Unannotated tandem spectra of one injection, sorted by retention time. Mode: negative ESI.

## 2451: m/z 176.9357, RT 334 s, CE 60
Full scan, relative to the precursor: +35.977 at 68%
mz         height [%]
78.959     100.0
116.928    5.9
158.925    9.0
176.936    6.0

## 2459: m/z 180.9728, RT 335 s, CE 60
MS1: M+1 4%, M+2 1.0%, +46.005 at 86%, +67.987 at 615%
mz         height [%]
68.996     100.0
78.959     10.9
86.986     23.0
92.920     6.6
112.986    44.6

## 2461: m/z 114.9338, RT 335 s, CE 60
mz         height [%]
68.996     100.0
97.931     19.8
114.934    18.7

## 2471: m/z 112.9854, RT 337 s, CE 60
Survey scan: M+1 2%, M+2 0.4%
mz         height [%]
68.996     100.0

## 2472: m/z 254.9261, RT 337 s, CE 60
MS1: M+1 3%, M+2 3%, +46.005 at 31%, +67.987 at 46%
mz         height [%]
78.959     100.0
186.939    26.0

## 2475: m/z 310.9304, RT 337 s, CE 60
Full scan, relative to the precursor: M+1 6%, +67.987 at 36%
mz         height [%]
78.959     66.4
90.971     16.0
116.928    11.4
118.966    93.6
134.069    8.6
146.961    100.0
152.905    19.9
174.956    99.6
196.894    12.8

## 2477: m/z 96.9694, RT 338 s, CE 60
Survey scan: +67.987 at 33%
mz         height [%]
78.959     100.0
96.970     9.5

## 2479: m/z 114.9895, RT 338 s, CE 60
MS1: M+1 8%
mz         height [%]
68.996     100.0
97.931     19.1

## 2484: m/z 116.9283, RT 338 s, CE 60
mz         height [%]
99.926     87.5
116.929    100.0

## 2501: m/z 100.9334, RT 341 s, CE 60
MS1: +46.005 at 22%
mz         height [%]
67.906     0.7
83.931     14.8
96.937     0.8
100.934    100.0

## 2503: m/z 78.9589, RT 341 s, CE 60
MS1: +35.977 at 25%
mz         height [%]
62.964     0.8
78.959     100.0

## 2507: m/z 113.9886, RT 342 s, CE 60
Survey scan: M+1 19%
mz         height [%]
68.996     100.0
69.999     95.5
113.989    4.8

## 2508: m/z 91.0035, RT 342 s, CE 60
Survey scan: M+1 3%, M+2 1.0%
mz         height [%]
50.735     84.5
52.338     96.9
56.635     89.9
60.441     97.3
60.532     86.6
67.671     100.0
68.198     92.2
73.614     95.1

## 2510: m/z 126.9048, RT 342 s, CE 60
mz         height [%]
64.044     0.8
80.965     0.9
96.875     0.9
119.130    0.8
126.905    100.0

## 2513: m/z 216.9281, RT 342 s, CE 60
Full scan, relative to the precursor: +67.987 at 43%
mz         height [%]
78.959     100.0
96.970     42.4

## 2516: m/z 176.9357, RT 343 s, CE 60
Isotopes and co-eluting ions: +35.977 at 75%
mz         height [%]
62.964     4.4
78.959     100.0
116.929    4.7
146.898    4.4
158.925    5.8
176.936    6.3

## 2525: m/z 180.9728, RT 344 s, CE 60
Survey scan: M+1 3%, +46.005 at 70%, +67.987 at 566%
mz         height [%]
68.996     100.0
78.959     8.4
86.986     24.0
92.920     5.4
112.986    42.1

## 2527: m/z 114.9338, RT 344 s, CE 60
mz         height [%]
68.996     100.0
97.931     22.3
114.934    25.0

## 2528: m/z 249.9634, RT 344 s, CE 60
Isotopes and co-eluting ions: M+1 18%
mz         height [%]
58.991     8.7
60.987     23.6
68.996     100.0
69.999     36.0
78.959     5.1
112.986    36.6
113.989    37.0
154.974    21.9
155.977    20.4
183.237    5.0
193.928    4.4

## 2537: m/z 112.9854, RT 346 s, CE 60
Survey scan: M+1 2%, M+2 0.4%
mz         height [%]
68.996     100.0

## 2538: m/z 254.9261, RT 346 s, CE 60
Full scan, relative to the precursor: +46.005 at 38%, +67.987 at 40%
mz         height [%]
78.959     100.0
186.939    25.0

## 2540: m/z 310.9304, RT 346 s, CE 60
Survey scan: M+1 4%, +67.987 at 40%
mz         height [%]
74.999     5.1
78.959     41.8
89.082     5.0
90.972     5.5
93.945     5.2
118.966    87.5
146.961    89.4
152.904    18.3
174.956    100.0

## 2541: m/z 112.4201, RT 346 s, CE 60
mz         height [%]
68.996     100.0

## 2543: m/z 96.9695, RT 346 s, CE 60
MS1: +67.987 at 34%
mz         height [%]
78.959     100.0
96.970     9.0

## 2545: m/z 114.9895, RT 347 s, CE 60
mz         height [%]
68.996     100.0
97.931     21.0

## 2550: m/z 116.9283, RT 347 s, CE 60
mz         height [%]
99.926     92.9
116.929    100.0

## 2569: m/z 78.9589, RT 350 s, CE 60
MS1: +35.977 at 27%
mz         height [%]
62.964     0.9
78.959     100.0

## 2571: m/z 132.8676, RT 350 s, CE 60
mz         height [%]
78.959     28.2
96.970     29.3
99.926     5.5
100.933    11.0
101.924    3.2
102.932    23.6
102.938    5.5
115.921    23.5
117.918    5.4
132.868    100.0

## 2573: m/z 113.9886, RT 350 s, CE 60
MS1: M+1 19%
mz         height [%]
68.996     100.0
69.999     95.6
113.989    5.0

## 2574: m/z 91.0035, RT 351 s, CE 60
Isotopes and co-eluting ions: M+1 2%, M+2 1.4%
mz         height [%]
51.587     82.3
53.057     91.7
53.264     100.0
66.095     90.3
67.379     86.8
69.812     90.1

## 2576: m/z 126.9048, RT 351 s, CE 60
mz         height [%]
79.957     1.1
91.461     2.8
126.905    100.0

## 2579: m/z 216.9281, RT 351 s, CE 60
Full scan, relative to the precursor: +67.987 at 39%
mz         height [%]
78.959     100.0
96.970     41.7

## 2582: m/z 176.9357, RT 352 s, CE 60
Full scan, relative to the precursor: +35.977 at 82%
mz         height [%]
78.959     100.0
116.929    5.0
158.926    8.0
176.936    6.8

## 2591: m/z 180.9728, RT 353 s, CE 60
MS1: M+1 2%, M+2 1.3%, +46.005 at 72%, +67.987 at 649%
mz         height [%]
68.996     100.0
78.959     7.5
86.986     23.1
92.920     6.6
112.986    41.5

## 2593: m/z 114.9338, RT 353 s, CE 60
mz         height [%]
68.996     100.0
97.931     20.8
114.934    24.8

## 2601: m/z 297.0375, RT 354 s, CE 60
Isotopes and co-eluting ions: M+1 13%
mz         height [%]
93.035     100.0
137.024    42.5

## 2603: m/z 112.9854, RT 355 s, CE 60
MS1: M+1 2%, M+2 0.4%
mz         height [%]
68.996     100.0

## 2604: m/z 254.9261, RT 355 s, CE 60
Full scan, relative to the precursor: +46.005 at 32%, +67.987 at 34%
mz         height [%]
78.959     100.0
186.939    35.4
196.896    4.2

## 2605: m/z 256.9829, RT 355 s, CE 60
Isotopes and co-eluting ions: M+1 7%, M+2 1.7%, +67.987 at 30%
mz         height [%]
78.959     7.6
93.035     100.0
137.024    43.8

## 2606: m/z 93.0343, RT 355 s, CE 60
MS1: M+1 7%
mz         height [%]
65.040     3.7
93.035     100.0

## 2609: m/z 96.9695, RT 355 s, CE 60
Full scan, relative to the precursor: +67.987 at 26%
mz         height [%]
78.959     100.0
96.970     9.5

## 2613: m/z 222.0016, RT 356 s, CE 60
mz         height [%]
61.988     19.4
87.925     7.7
88.933     4.3
88.970     13.0
93.035     100.0
101.924    4.7
101.941    5.4
103.920    5.8
106.944    4.7
137.024    47.9

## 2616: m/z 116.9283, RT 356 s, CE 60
mz         height [%]
99.926     88.3
116.929    100.0

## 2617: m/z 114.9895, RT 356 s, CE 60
mz         height [%]
68.996     100.0
97.931     20.2

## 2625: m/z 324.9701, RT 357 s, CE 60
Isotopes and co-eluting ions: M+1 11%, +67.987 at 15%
mz         height [%]
78.959     12.5
93.035     100.0
96.970     8.5
137.024    81.7

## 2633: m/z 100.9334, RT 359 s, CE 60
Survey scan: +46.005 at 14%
mz         height [%]
78.892     0.6
83.931     14.7
100.934    100.0

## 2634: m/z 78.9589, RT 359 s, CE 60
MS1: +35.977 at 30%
mz         height [%]
62.964     0.8
78.959     100.0

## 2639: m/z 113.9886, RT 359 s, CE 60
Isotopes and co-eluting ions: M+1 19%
mz         height [%]
68.996     100.0
69.999     94.3
113.989    4.8

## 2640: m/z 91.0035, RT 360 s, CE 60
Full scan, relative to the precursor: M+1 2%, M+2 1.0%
mz         height [%]
62.236     94.8
68.900     86.7
77.229     93.9
85.376     100.0
88.370     94.2

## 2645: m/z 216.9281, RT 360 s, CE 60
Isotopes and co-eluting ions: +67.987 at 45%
mz         height [%]
78.959     100.0
96.970     46.3

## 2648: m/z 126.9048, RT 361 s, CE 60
mz         height [%]
72.893     0.8
79.957     0.9
126.905    100.0

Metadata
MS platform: Thermo Q Exactive Orbitrap
Material: salicylic acid, abscisic acid, jasmonic acid, hydroxytyrosol mix
Run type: standard
Method: negative mode
This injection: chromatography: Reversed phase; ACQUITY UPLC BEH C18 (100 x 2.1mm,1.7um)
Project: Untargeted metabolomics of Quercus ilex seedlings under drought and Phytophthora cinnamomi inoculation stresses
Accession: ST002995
